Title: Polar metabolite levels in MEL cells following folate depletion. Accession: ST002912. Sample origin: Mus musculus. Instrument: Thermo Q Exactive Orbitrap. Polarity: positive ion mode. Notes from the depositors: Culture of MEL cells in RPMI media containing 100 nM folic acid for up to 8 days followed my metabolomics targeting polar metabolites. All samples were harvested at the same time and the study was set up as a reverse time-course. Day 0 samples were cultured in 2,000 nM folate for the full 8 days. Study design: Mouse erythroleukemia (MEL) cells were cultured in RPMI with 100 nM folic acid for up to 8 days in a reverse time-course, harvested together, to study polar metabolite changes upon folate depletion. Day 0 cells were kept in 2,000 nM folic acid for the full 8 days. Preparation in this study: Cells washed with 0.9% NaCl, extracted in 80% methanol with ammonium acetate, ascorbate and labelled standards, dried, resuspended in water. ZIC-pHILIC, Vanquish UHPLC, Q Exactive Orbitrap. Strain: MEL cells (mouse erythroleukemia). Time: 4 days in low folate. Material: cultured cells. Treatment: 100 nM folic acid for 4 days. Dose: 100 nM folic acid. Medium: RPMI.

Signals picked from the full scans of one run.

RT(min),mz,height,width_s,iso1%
10.64,238.092,5.8e4,23,-
10.64,261.144,5.8e4,8,-
10.64,276.155,5.5e4,9,-
10.67,338.076,3.2e5,10,4
10.67,186.062,2.6e5,16,-
10.67,141.041,1.1e5,16,-
10.67,213.016,9.8e4,14,-
10.67,248.053,6.4e4,16,-
10.67,461.199,6.0e4,9,-
10.67,179.049,5.3e4,28,-
10.67,329.157,5.2e4,16,-
10.67,332.076,5.1e4,16,-
10.69,314.074,1.5e5,14,-
10.69,319.161,5.5e4,12,-
10.71,221.077,4.5e5,14,-
10.71,618.198,1.4e5,41,-
10.71,97.028,8.7e4,16,-
10.71,255.118,5.3e4,21,-
10.75,278.063,2.5e5,22,-
10.75,145.050,1.9e5,14,-
10.75,270.064,1.3e5,13,-
10.75,705.938,9.2e4,23,-
10.75,705.795,7.7e4,14,-
10.75,222.097,7.2e4,28,-
10.79,283.019,4.0e5,18,-
10.79,203.007,4.0e5,18,-
10.79,248.087,2.6e5,14,-
10.79,176.961,2.1e5,16,-
10.79,500.023,1.7e5,13,8
10.79,504.965,1.6e5,14,29
10.79,218.984,1.5e5,30,-
10.79,207.005,1.4e5,14,-
10.79,268.103,1.3e5,20,-
10.79,706.082,1.2e5,21,-
10.79,196.082,1.1e5,14,-
10.79,482.996,1.0e5,10,-
10.79,286.117,7.2e4,85,-
10.79,161.980,6.7e4,12,-
10.79,521.992,6.6e4,12,-
10.79,205.004,5.3e4,12,-
10.79,709.515,5.2e4,21,-
10.79,414.884,5.2e4,10,-
10.79,402.977,5.0e4,15,-
10.81,406.102,7.7e4,12,-
10.83,142.948,2.7e5,18,-
10.83,618.073,2.3e5,32,-
10.83,109.028,1.9e5,14,-
10.83,253.103,1.6e5,18,-
10.83,706.225,1.6e5,37,-
10.83,854.120,8.3e4,12,-
10.83,179.991,7.1e4,16,-
10.83,300.983,7.0e4,10,-
10.83,617.697,6.4e4,12,-
10.83,184.082,6.1e4,12,-
10.83,631.149,5.9e4,12,-
10.83,380.858,5.9e4,13,-
10.83,136.931,5.3e4,21,-
10.83,357.934,5.3e4,10,-
10.85,380.131,1.2e5,10,-
10.85,263.053,8.0e4,10,-
10.85,262.907,7.0e4,15,-
10.87,357.055,4.2e5,10,11
10.87,617.948,3.2e5,28,-
10.87,306.095,1.7e5,16,-
10.87,617.822,1.6e5,30,-
10.87,388.030,9.5e4,14,-
10.87,171.005,8.4e4,16,-
10.87,244.029,8.3e4,23,-
10.87,245.056,7.4e4,9,-
10.87,261.200,6.7e4,18,-
10.87,153.051,5.0e4,32,-
10.87,149.014,4.9e4,35,-
10.87,259.957,4.9e4,12,-
10.91,210.076,9.1e4,25,-
10.91,746.098,5.8e4,14,-
10.91,74.060,5.1e4,23,-
10.94,260.197,4.1e5,20,-
10.94,198.097,1.7e5,14,-
10.94,203.053,1.4e5,9,-
10.94,225.016,1.2e5,18,-
10.94,290.063,7.0e4,17,-
10.94,152.071,5.4e4,12,-
10.96,447.067,1.1e5,13,-
10.98,219.005,2.1e5,11,-
10.98,432.129,1.4e5,16,-
10.98,313.029,1.2e5,13,-
10.98,725.926,1.2e5,16,-
10.98,262.139,9.2e4,13,-
10.98,256.175,8.1e4,66,-
10.98,172.097,5.5e4,39,-
11.02,710.035,5.1e5,11,30
11.02,230.042,3.8e5,14,-
11.02,237.016,1.9e5,14,-
11.02,260.044,1.4e5,10,-
11.04,444.101,6.1e4,32,-
11.04,342.103,5.1e4,23,-
11.06,262.050,5.8e5,21,-
11.06,205.082,5.4e5,14,-
11.06,194.085,3.6e5,116,-
11.06,276.155,2.2e5,10,-
